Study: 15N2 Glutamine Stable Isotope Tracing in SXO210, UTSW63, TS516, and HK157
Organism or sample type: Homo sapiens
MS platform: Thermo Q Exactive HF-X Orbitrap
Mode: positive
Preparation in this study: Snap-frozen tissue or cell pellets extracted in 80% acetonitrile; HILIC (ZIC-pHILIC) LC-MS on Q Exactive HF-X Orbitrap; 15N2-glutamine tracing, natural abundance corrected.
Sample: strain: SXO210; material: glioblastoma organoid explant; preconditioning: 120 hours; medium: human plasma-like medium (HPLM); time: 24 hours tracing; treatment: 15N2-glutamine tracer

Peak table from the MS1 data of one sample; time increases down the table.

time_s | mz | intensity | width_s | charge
800 | 387.149 | 4.9e4 | 28 | -
800 | 139.988 | 4.8e4 | 9 | -
801 | 122.078 | 1.5e5 | 10 | -
801 | 339.970 | 4.7e4 | 39 | -
801 | 204.990 | 3.8e4 | 14 | -
801 | 217.082 | 3.6e4 | 43 | -
802 | 350.015 | 1.2e5 | 20 | -
802 | 100.039 | 4.8e4 | 27 | -
802 | 122.092 | 4.0e4 | 12 | -
802 | 266.151 | 3.5e4 | 16 | -
802 | 404.949 | 3.3e4 | 8 | -
803 | 322.909 | 5.8e4 | 43 | -
803 | 206.992 | 4.1e4 | 55 | -
803 | 156.990 | 3.5e4 | 12 | -
803 | 220.967 | 3.5e4 | 22 | -
804 | 216.011 | 3.8e4 | 13 | -
805 | 118.111 | 4.4e4 | 9 | -
805 | 241.092 | 4.0e4 | 25 | -
805 | 304.899 | 3.3e4 | 16 | -
805 | 320.873 | 3.3e4 | 7 | -
807 | 142.948 | 6.4e4 | 68 | -
807 | 215.094 | 6.0e4 | 9 | -
807 | 394.875 | 4.3e4 | 10 | -
807 | 318.300 | 4.0e4 | 30 | -
807 | 179.990 | 3.8e4 | 8 | -
807 | 283.175 | 3.5e4 | 16 | -
808 | 149.023 | 9.7e5 | 5 | -
808 | 122.079 | 1.9e5 | 9 | -
808 | 250.038 | 6.5e4 | 7 | -
808 | 142.097 | 5.2e4 | 22 | -
808 | 209.013 | 4.9e4 | 12 | -
808 | 281.051 | 4.8e4 | 12 | -
808 | 476.305 | 3.4e4 | 13 | -
809 | 212.100 | 3.0e5 | 35 | -
809 | 421.172 | 1.1e5 | 73 | -
809 | 172.152 | 1.1e5 | 60 | -
809 | 334.960 | 8.7e4 | 8 | -
809 | 213.094 | 7.2e4 | 34 | -
809 | 246.997 | 6.4e4 | 15 | -
809 | 245.113 | 6.1e4 | 21 | -
